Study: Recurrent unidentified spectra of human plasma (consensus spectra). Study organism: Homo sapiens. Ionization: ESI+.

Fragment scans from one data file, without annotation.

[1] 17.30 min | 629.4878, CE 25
70.063 [66.2]; 101.069 [100.0]; 110.069 [21.2]; 129.064 [70.3]; 155.080 [13.3]; 263.138 [73.5]; 527.740 [20.1]; 528.242 [11.6]; 577.274 [40.8]; 577.777 [24.9]

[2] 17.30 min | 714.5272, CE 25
70.065 [45.6]; 72.080 [25.1]; 110.071 [62.3]; 186.123 [28.3]; 263.139 [100.0]; 264.142 [15.5]; 351.177 [7.9]; 352.161 [6.8]; 421.700 [8.4]; 714.526 [14.0]

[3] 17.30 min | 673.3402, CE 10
672.555 [1.7]; 672.753 [1.8]; 673.153 [0.5]; 673.158 [1.1]; 673.339 [100.0]; 673.550 [5.0]; 673.751 [2.1]

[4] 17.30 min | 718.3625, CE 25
86.097 [13.0]; 173.128 [76.3]; 201.123 [48.8]; 232.140 [100.0]; 445.193 [7.7]; 460.251 [10.7]; 601.306 [9.2]; 657.848 [8.5]; 710.347 [10.2]; 718.361 [50.0]

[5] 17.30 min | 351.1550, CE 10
90.977 [0.7]; 205.097 [24.2]; 206.100 [0.6]; 207.113 [15.8]; 239.114 [3.6]; 282.906 [2.1]; 333.145 [6.8]; 333.206 [1.7]; 333.367 [0.5]; 351.155 [100.0]

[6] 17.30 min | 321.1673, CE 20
80.948 [1.0]; 191.909 [0.7]; 241.045 [1.0]; 252.873 [1.0]; 273.146 [1.1]; 291.156 [7.6]; 292.160 [0.7]; 293.899 [1.3]; 299.080 [0.7]; 321.167 [100.0]

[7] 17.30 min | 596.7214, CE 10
593.917 [1.0]; 596.721 [100.0]

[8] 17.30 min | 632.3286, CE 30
70.064 [29.7]; 84.080 [26.4]; 86.095 [21.7]; 110.070 [33.2]; 120.080 [50.9]; 129.101 [100.0]; 136.075 [20.5]; 187.107 [23.6]; 226.154 [34.7]; 445.721 [16.4]

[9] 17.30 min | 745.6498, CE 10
745.650 [57.1]; 745.900 [100.0]

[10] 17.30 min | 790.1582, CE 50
70.063 [41.0]; 84.079 [61.2]; 86.094 [13.6]; 110.069 [58.9]; 120.079 [29.3]; 129.100 [100.0]; 136.074 [26.1]; 226.153 [9.5]; 227.101 [8.1]; 352.160 [8.3]

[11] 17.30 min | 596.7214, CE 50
70.064 [100.0]; 84.080 [41.0]; 86.096 [52.0]; 110.071 [61.1]; 122.071 [18.6]; 129.102 [19.7]; 136.075 [27.1]; 167.092 [21.6]; 195.087 [21.5]; 239.113 [28.1]

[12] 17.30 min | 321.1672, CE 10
231.055 [0.6]; 279.927 [0.7]; 281.069 [0.6]; 293.899 [1.3]; 299.080 [0.9]; 321.167 [100.0]

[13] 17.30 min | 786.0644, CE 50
70.065 [100.0]; 84.045 [23.2]; 86.097 [61.3]; 101.071 [15.4]; 110.072 [26.2]; 136.076 [34.2]; 173.129 [97.8]; 201.124 [16.8]; 233.129 [36.9]; 261.124 [13.3]

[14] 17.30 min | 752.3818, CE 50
70.065 [100.0]; 84.045 [24.4]; 86.097 [47.0]; 101.071 [15.3]; 110.072 [25.5]; 136.076 [32.2]; 173.129 [92.0]; 201.124 [16.2]; 233.129 [33.0]; 261.124 [11.6]

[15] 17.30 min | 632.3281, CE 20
129.101 [4.5]; 187.107 [5.0]; 352.161 [4.1]; 589.509 [8.9]; 589.709 [12.3]; 589.910 [12.2]; 590.110 [6.5]; 628.926 [4.8]; 629.126 [6.1]; 632.328 [100.0]

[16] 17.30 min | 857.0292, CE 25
70.062 [30.7]; 110.069 [22.7]; 263.137 [100.0]; 264.140 [14.4]; 527.739 [30.2]; 528.241 [17.4]; 577.274 [56.2]; 577.775 [35.4]; 578.277 [12.2]; 857.030 [38.2]

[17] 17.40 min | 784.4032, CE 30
70.065 [52.5]; 84.081 [35.7]; 86.097 [97.2]; 129.102 [51.8]; 173.092 [75.5]; 183.149 [40.1]; 201.087 [100.0]; 421.186 [20.8]; 473.718 [46.8]; 474.220 [21.3]

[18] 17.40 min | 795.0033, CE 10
577.274 [3.0]; 577.776 [1.9]; 795.004 [100.0]

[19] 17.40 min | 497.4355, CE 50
70.065 [100.0]; 84.045 [16.3]; 84.081 [36.3]; 86.097 [28.4]; 110.071 [20.0]; 129.102 [14.7]; 136.076 [54.3]; 195.088 [11.7]; 239.114 [34.0]; 352.198 [15.4]

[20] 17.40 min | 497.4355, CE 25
70.065 [100.0]; 86.097 [7.7]; 90.055 [7.0]; 136.076 [71.3]; 198.124 [14.7]; 239.114 [35.3]; 350.182 [15.4]; 352.198 [41.4]; 423.235 [41.5]; 424.238 [8.9]

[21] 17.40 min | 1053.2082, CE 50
70.061 [27.8]; 84.077 [41.6]; 110.068 [100.0]; 120.078 [24.5]; 129.099 [73.0]; 136.072 [22.4]; 225.095 [8.1]; 226.152 [8.1]; 227.100 [12.5]; 352.159 [9.7]

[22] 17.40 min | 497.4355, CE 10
70.065 [10.6]; 136.076 [15.9]; 198.124 [10.3]; 328.182 [9.9]; 423.235 [14.5]; 494.434 [11.0]; 494.601 [18.6]; 494.768 [17.0]; 494.935 [13.4]; 497.436 [100.0]

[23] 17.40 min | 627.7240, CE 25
70.065 [10.6]; 84.045 [7.1]; 86.097 [26.9]; 102.055 [27.4]; 155.082 [22.8]; 173.092 [100.0]; 174.096 [7.1]; 201.087 [78.4]; 421.186 [10.0]; 473.719 [12.6]

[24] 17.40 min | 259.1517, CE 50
55.054 [10.2]; 56.965 [100.0]; 72.080 [10.8]; 84.960 [25.5]; 93.057 [34.6]; 106.065 [32.2]; 176.938 [27.5]; 190.953 [41.3]; 194.949 [34.4]; 199.996 [13.1]

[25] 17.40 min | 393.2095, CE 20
80.947 [0.6]; 90.976 [0.6]; 217.083 [0.7]; 320.830 [1.8]; 324.893 [0.9]; 329.022 [2.5]; 347.032 [1.4]; 393.210 [100.0]

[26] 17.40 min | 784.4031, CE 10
784.403 [57.4]; 784.654 [100.0]

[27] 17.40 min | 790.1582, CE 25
129.100 [24.6]; 226.153 [12.9]; 352.160 [22.6]; 445.721 [24.3]; 736.634 [17.5]; 736.884 [27.6]; 737.135 [27.4]; 785.905 [12.1]; 786.156 [13.1]; 790.158 [100.0]

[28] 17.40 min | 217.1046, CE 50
55.935 [100.0]; 56.965 [24.9]; 72.937 [19.7]; 90.948 [45.6]; 91.054 [16.6]; 96.961 [22.1]; 104.987 [13.9]; 107.950 [12.8]; 114.972 [45.4]; 135.945 [12.0]

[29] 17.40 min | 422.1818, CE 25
86.096 [36.2]; 132.080 [15.1]; 159.091 [39.4]; 170.059 [33.9]; 357.125 [13.5]; 366.141 [24.5]; 404.663 [12.3]; 413.668 [81.2]; 414.170 [31.7]; 422.181 [100.0]

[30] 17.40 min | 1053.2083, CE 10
1053.207 [56.6]; 1053.541 [100.0]

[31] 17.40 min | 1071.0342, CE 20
263.135 [17.3]; 382.185 [3.0]; 400.195 [23.3]; 401.198 [3.7]; 408.078 [7.2]; 842.394 [3.2]; 1005.750 [10.2]; 1006.000 [9.0]; 1006.250 [4.7]; 1071.035 [100.0]

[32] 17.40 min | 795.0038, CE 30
70.064 [93.2]; 72.080 [21.8]; 110.070 [66.5]; 155.081 [5.1]; 263.138 [100.0]; 264.142 [14.2]; 310.139 [7.9]; 421.700 [8.6]; 527.740 [9.3]; 577.274 [6.8]

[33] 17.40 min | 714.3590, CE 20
263.138 [30.8]; 352.160 [7.4]; 577.274 [23.3]; 577.775 [16.5]; 678.842 [11.8]; 679.010 [13.2]; 679.177 [8.5]; 711.691 [8.4]; 711.857 [7.7]; 714.359 [100.0]

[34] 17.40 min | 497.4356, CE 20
70.065 [100.0]; 136.076 [89.1]; 198.124 [31.3]; 239.114 [25.2]; 328.182 [7.4]; 350.182 [14.3]; 352.198 [42.9]; 423.235 [67.2]; 424.238 [14.4]; 494.600 [7.3]

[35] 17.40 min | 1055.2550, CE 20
101.071 [26.6]; 189.087 [27.8]; 200.103 [64.1]; 201.087 [45.6]; 217.082 [56.8]; 218.114 [100.0]; 288.119 [21.1]; 328.162 [32.9]; 329.146 [25.1]; 346.172 [30.4]

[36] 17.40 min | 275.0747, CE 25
110.034 [14.2]; 117.998 [5.3]; 188.022 [5.3]; 196.112 [17.6]; 210.951 [22.8]; 211.076 [100.0]; 212.080 [5.2]; 226.893 [9.8]; 228.961 [20.8]; 275.074 [61.9]

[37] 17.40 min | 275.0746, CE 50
56.965 [36.1]; 58.961 [30.1]; 84.960 [100.0]; 102.970 [30.3]; 105.070 [23.2]; 120.981 [20.4]; 176.938 [12.0]; 180.081 [26.7]; 180.888 [20.0]; 181.089 [12.9]

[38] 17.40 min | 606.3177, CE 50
70.064 [100.0]; 86.096 [15.8]; 110.071 [27.6]; 120.080 [7.5]; 127.086 [7.2]; 155.081 [8.8]; 185.091 [4.6]; 213.087 [8.3]; 263.139 [7.2]; 287.150 [14.1]

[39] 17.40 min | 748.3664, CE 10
748.366 [100.0]

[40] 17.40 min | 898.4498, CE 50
70.066 [100.0]; 84.045 [27.4]; 84.081 [32.3]; 86.097 [42.4]; 101.071 [19.9]; 110.072 [19.7]; 129.103 [28.8]; 136.076 [32.8]; 173.129 [64.7]; 233.129 [30.3]

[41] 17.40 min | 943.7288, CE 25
110.070 [60.1]; 263.138 [83.1]; 400.197 [40.1]; 524.758 [25.3]; 871.447 [29.0]; 871.697 [32.2]; 878.446 [51.6]; 878.696 [51.8]; 878.947 [35.1]; 943.730 [100.0]

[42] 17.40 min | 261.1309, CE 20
237.908 [3.1]; 255.919 [1.0]; 261.131 [100.0]

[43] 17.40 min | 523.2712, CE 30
70.065 [100.0]; 84.045 [52.6]; 84.081 [16.0]; 86.097 [79.5]; 102.055 [66.9]; 155.082 [20.0]; 173.092 [72.9]; 183.149 [15.4]; 201.087 [44.6]; 421.186 [24.5]

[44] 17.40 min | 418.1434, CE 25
287.139 [42.1]; 297.123 [12.3]; 299.139 [50.7]; 322.155 [13.5]; 331.111 [43.8]; 340.165 [50.9]; 341.171 [12.9]; 374.153 [48.5]; 401.116 [8.0]; 418.143 [100.0]

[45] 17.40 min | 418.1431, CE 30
132.010 [17.7]; 287.139 [56.3]; 297.123 [26.8]; 299.139 [100.0]; 322.155 [21.6]; 331.111 [90.6]; 340.165 [51.5]; 341.172 [17.2]; 374.153 [47.7]; 418.143 [40.7]

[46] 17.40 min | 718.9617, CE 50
70.065 [100.0]; 84.045 [41.2]; 84.081 [27.3]; 86.097 [69.3]; 110.072 [28.2]; 120.081 [22.0]; 129.102 [26.0]; 136.076 [33.3]; 173.129 [79.2]; 233.129 [24.0]

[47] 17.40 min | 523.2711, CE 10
102.055 [42.6]; 187.072 [30.3]; 201.087 [20.4]; 340.139 [18.1]; 368.650 [37.6]; 421.186 [35.7]; 452.651 [23.6]; 520.438 [31.4]; 520.604 [22.2]; 523.271 [100.0]

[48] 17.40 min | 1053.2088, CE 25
84.080 [5.3]; 110.071 [58.8]; 129.102 [21.0]; 187.107 [9.9]; 225.098 [11.2]; 226.155 [11.3]; 334.151 [17.6]; 352.161 [100.0]; 353.164 [13.7]; 439.193 [33.4]

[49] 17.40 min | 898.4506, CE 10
201.124 [6.0]; 272.160 [9.0]; 898.451 [100.0]

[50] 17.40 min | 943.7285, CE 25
70.065 [21.1]; 110.071 [87.1]; 235.118 [12.9]; 263.138 [100.0]; 264.142 [14.4]; 301.129 [7.8]; 382.187 [22.3]; 400.197 [48.3]; 401.200 [8.8]; 524.758 [10.1]

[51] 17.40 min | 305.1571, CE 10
305.157 [100.0]; 305.246 [2.0]

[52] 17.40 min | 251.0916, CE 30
56.965 [19.5]; 71.086 [70.6]; 84.960 [28.0]; 85.029 [100.0]; 97.029 [21.4]; 99.081 [22.0]; 204.018 [17.5]; 204.957 [19.1]; 216.091 [52.0]; 234.101 [28.1]

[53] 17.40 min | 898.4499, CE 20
173.129 [44.6]; 201.124 [100.0]; 272.161 [58.0]; 830.662 [23.8]; 830.912 [33.4]; 831.163 [37.3]; 831.413 [25.3]; 848.672 [16.9]; 848.922 [17.4]; 898.450 [20.1]

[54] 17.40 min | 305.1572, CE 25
208.876 [61.6]; 208.889 [71.2]; 209.877 [54.6]; 235.862 [60.3]; 235.878 [58.2]; 245.055 [63.2]; 245.071 [62.4]; 253.872 [100.0]; 253.890 [92.2]; 275.083 [49.9]

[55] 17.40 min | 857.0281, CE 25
70.065 [45.5]; 72.080 [12.5]; 110.071 [30.0]; 263.139 [100.0]; 264.142 [15.5]; 352.161 [5.0]; 421.701 [4.0]; 527.740 [6.7]; 528.242 [3.8]; 577.275 [5.2]

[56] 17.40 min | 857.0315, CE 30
70.065 [77.2]; 72.080 [20.9]; 110.071 [100.0]; 186.123 [17.7]; 225.098 [5.5]; 263.138 [93.2]; 264.142 [14.9]; 310.139 [5.2]; 333.167 [6.1]; 351.177 [5.7]

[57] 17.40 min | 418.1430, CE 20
287.138 [15.5]; 297.123 [2.5]; 299.139 [13.1]; 322.155 [2.4]; 331.111 [9.9]; 340.165 [17.6]; 341.170 [2.8]; 374.153 [19.5]; 401.116 [4.1]; 418.143 [100.0]

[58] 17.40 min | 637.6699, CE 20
110.072 [22.4]; 133.086 [8.6]; 195.088 [13.7]; 222.087 [9.9]; 239.114 [72.4]; 352.198 [17.0]; 390.178 [11.8]; 621.163 [9.4]; 634.999 [10.1]; 637.670 [100.0]

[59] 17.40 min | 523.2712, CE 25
70.065 [100.0]; 84.045 [46.1]; 86.097 [72.4]; 102.055 [68.9]; 155.081 [21.0]; 173.092 [78.9]; 187.072 [18.7]; 201.087 [62.3]; 290.146 [16.5]; 421.187 [28.5]

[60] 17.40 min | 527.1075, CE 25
60.043 [52.7]; 70.063 [19.1]; 86.095 [22.6]; 120.079 [100.0]; 129.101 [43.4]; 175.118 [17.5]; 187.106 [13.1]; 263.138 [22.1]; 272.171 [93.9]; 359.203 [35.2]
